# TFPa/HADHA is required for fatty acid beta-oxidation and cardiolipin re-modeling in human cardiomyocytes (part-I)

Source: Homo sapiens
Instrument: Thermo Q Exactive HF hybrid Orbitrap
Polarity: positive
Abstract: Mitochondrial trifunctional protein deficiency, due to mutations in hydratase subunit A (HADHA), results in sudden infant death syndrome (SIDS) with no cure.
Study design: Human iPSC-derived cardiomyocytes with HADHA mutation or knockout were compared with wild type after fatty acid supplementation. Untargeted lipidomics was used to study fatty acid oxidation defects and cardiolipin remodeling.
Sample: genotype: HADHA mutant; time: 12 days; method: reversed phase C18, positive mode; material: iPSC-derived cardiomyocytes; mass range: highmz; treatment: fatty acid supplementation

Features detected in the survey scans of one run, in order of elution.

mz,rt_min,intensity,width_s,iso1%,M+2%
1610.3960,9.52,4.3e4,2,-,-
1484.9645,9.53,3.1e5,3,108,-
1547.0668,9.53,1.3e5,4,80,51
1530.0348,9.53,1.2e5,4,101,37
1553.9023,9.53,1.2e5,7,-,-
1565.9015,9.53,1.1e5,5,69,76
1546.4343,9.53,9.5e4,3,66,-
1492.4521,9.53,7.7e4,2,91,-
1613.8741,9.53,7.4e4,5,65,70
1620.8960,9.53,7.3e4,4,-,-
1608.8908,9.53,6.7e4,2,103,-
1528.9159,9.53,4.8e4,3,137,-
1541.9385,9.53,4.6e4,3,102,-
1520.4574,9.53,6.0e5,6,257,-
1577.9142,9.53,4.4e5,7,95,83
1491.9567,9.53,2.5e5,6,90,-
1471.1987,9.53,2.0e5,4,-,-
1506.4557,9.53,1.9e5,5,159,-
1578.4147,9.53,1.8e5,3,239,-
1486.9762,9.53,1.6e5,5,110,-
1515.9430,9.53,1.6e5,8,101,-
1542.1193,9.53,1.6e5,5,-,-
1459.0287,9.53,1.6e5,6,-,-
1635.8705,9.53,1.5e5,5,109,-
1535.9178,9.53,1.3e5,3,103,-
1494.4445,9.53,1.2e5,5,115,-
1639.8857,9.53,1.1e5,7,-,-
1476.2042,9.53,1.1e5,6,91,-
1555.1286,9.53,9.8e4,6,103,56
1587.9411,9.53,9.7e4,4,77,-
1571.8902,9.53,9.7e4,5,85,89
1525.4327,9.53,8.9e4,5,-,-
1435.9949,9.53,7.9e4,6,-,-
1513.4379,9.53,7.8e4,2,271,-
1695.8275,9.53,7.3e4,8,84,76
1541.4343,9.53,5.2e4,3,90,-
1564.4038,9.53,4.3e4,7,145,-
1517.4513,9.54,1.2e5,7,102,-
1504.4455,9.54,8.4e4,5,100,-
1610.8960,9.54,7.5e4,3,-,-
1590.4116,9.54,7.1e4,2,-,-
1556.4145,9.54,6.3e4,2,122,-
1554.4172,9.54,6.1e4,7,-,-
1527.4349,9.54,5.1e4,3,151,-
1583.9259,9.54,5.1e4,9,-,-
1472.3156,9.54,5.0e4,4,-,-
1488.9875,9.55,5.1e4,5,-,-
1471.2494,9.56,1.8e5,6,88,40
1454.2197,9.56,1.8e5,6,88,39
1541.1138,9.56,1.5e5,6,-,-
1543.1200,9.56,1.1e5,4,26,-
1551.4453,9.56,9.2e4,5,-,-
1488.4839,9.56,8.6e4,5,-,-
1526.4377,9.56,8.1e4,2,-,-
1576.4095,9.56,7.2e4,6,-,-
1557.4196,9.56,6.7e4,3,-,-
1640.8884,9.56,6.7e4,12,-,-
1538.4373,9.56,6.6e4,4,81,-
1597.4017,9.56,5.0e4,1,155,-
1622.8991,9.56,4.8e4,5,-,-
1647.8920,9.56,4.7e4,5,-,-
1503.4425,9.56,4.3e4,5,-,-
1802.4444,9.57,6.1e4,7,123,-
1529.9367,9.57,5.8e4,5,134,-
1538.9375,9.57,5.7e4,6,93,-
1501.4806,9.57,5.0e4,5,-,-
1522.4746,9.58,3.4e5,6,-,-
1511.9863,9.58,2.9e5,6,40,-
1534.4712,9.58,1.7e5,6,-,-
1617.9128,9.58,8.2e4,4,77,-
1599.9073,9.58,5.5e4,3,-,-
1559.4367,9.58,5.1e4,6,-,-
1568.1324,9.58,4.7e4,3,-,-
1738.4734,9.58,4.5e4,2,111,-
1659.8786,9.58,4.4e4,4,-,-
1511.4825,9.59,4.2e5,7,47,-
1562.9467,9.59,1.8e5,6,52,-
1203.3341,9.59,1.7e5,4,115,80
1563.4463,9.59,1.4e5,7,45,-
1202.3336,9.59,1.3e5,4,-,-
1592.4258,9.59,8.5e4,6,120,-
1620.9049,9.59,8.1e4,8,-,-
1530.4533,9.59,7.7e4,7,81,-
1828.4587,9.59,7.1e4,4,-,-
1621.4046,9.59,6.8e4,3,64,-
1575.4252,9.59,5.8e4,7,-,-
1646.9035,9.59,5.3e4,11,-,-
1649.8866,9.59,5.3e4,8,87,-
1678.8541,9.59,4.5e4,3,-,-
1640.9027,9.59,4.3e4,5,-,-
1532.9628,9.59,1.9e5,6,131,-
1570.9368,9.59,5.9e4,2,-,-
1582.4222,9.59,4.4e4,4,-,-
1591.9236,9.60,1.1e5,6,96,65
1541.9560,9.60,7.0e4,6,-,-
1590.9195,9.60,6.5e4,3,-,-
1559.9286,9.60,5.5e4,4,-,-
1604.4313,9.60,5.2e4,7,-,-
1776.4305,9.60,4.6e4,13,141,-
1560.4386,9.60,4.1e4,4,-,-
1523.4809,9.60,2.2e5,7,75,-
1561.9408,9.60,1.1e5,5,-,-
1621.9032,9.60,7.9e4,9,-,-
1700.4010,9.60,6.1e4,16,-,-
1665.8887,9.60,4.6e4,1,-,-
1207.3292,9.60,4.5e4,3,-,-
1539.9547,9.61,9.1e4,8,-,-
1596.9123,9.61,4.6e4,3,-,-
1601.9151,9.61,4.5e4,7,-,-
1533.4659,9.63,2.5e5,6,-,-
1528.0244,9.63,2.2e5,13,86,-
1535.4820,9.63,1.4e5,7,52,-
1562.4429,9.63,1.3e5,10,-,-
1546.4739,9.63,1.1e5,6,76,-
1575.4527,9.63,6.9e4,2,103,-
1720.8485,9.63,5.2e4,9,124,-
1513.4851,9.63,5.1e4,5,-,-
1542.9529,9.63,4.7e4,6,-,-
1696.8301,9.63,4.3e4,7,-,-
1616.8939,9.63,4.0e4,4,-,-
1545.9729,9.63,4.9e5,9,94,52
1506.0423,9.63,4.2e5,12,76,38
1523.0678,9.63,3.7e5,12,-,-
1603.9311,9.63,1.8e5,8,143,-
1534.9767,9.63,1.7e5,6,71,20
1663.8929,9.63,1.3e5,8,60,-
1726.4170,9.63,9.9e4,9,113,-
1591.4199,9.63,7.8e4,11,-,-
1651.3866,9.63,6.9e4,6,-,-
1525.4948,9.63,6.9e4,5,-,-
1437.0043,9.63,6.9e4,3,67,-
1593.4316,9.63,5.8e4,5,68,-
1605.4315,9.63,5.5e4,5,68,-
1575.9418,9.63,5.4e4,5,130,-
1582.9282,9.63,5.0e4,3,-,-
1620.3998,9.63,4.5e4,2,-,-
1674.3787,9.63,4.2e4,4,122,-
1625.3703,9.63,4.1e4,7,-,-
1607.9363,9.64,5.4e4,5,-,-
1433.0193,9.64,4.8e4,4,-,-
1600.9102,9.64,4.7e4,3,-,-
1666.8992,9.64,4.8e4,2,64,-
1462.0138,9.64,4.3e4,2,-,-
1415.9928,9.64,4.1e4,3,-,-
1662.8915,9.64,1.2e5,9,-,-
1689.9143,9.64,5.0e4,8,-,-
1645.8997,9.64,4.2e4,5,-,-
1606.9380,9.66,1.0e5,9,-,-
1548.9824,9.66,1.0e5,7,-,-
1650.3831,9.66,7.9e4,8,-,-
1688.9098,9.66,5.0e4,10,-,-
1719.8448,9.66,4.5e4,6,-,-
1631.9568,9.67,6.0e4,9,46,26
1462.0201,9.67,5.1e4,9,91,98
1460.0435,9.67,4.2e4,7,-,-
1442.0097,9.68,6.3e4,7,-,-
1829.4666,9.71,7.3e4,8,-,-
1278.9017,9.71,4.3e4,6,77,-
1882.5037,9.73,1.2e5,5,-,-
1854.4793,9.73,1.2e5,5,122,-
1880.4950,9.73,1.2e5,4,-,-
1552.0136,9.73,5.7e4,9,-,-
1906.5104,9.73,5.6e4,6,137,105
1830.4781,9.74,1.8e5,7,110,-
1881.4988,9.74,1.6e5,5,-,-
1752.4320,9.74,1.3e5,12,121,-
1857.4964,9.74,1.3e5,6,-,-
1550.0049,9.74,1.1e5,10,92,-
1571.9921,9.74,7.4e4,9,90,48
1524.0743,9.74,2.4e5,13,48,-
1509.0565,9.74,4.5e4,8,26,-
1778.4485,9.76,2.1e5,6,120,-
1804.4637,9.76,2.0e5,7,125,-
1676.4011,9.77,1.6e5,4,103,-
1702.4169,9.78,2.6e5,4,120,-
1447.9586,9.79,6.6e4,4,-,-
1728.4321,9.81,3.7e5,5,122,-
1626.3845,9.81,1.7e5,3,111,-
1471.9556,9.81,7.0e4,9,-,-
1448.9600,9.81,6.6e4,5,-,-
1549.0826,9.81,5.7e4,5,-,-
1396.0102,9.81,5.3e4,6,-,-
1378.9836,9.81,5.2e4,9,-,-
1600.3679,9.81,5.1e4,3,104,-
1470.9481,9.81,4.7e4,7,-,-
1473.9730,9.82,4.3e5,7,95,-
1495.9552,9.82,3.5e5,7,82,-
1550.3495,9.82,6.9e4,3,103,64
1469.9377,9.82,6.5e4,6,-,-
1496.4596,9.82,4.1e4,4,103,-
1403.9960,9.83,3.8e5,8,85,41
1421.0225,9.83,3.5e5,6,85,43
1652.3996,9.83,3.2e5,4,124,-
1450.0527,9.83,2.2e5,5,-,-
1553.9132,9.83,8.7e4,6,110,91
1377.9802,9.83,7.5e4,8,-,-
1395.0067,9.83,5.5e4,6,-,-
1510.4731,9.83,5.3e4,6,-,-
1487.9852,9.83,4.7e4,5,-,-
1532.0544,9.83,4.7e4,8,-,-
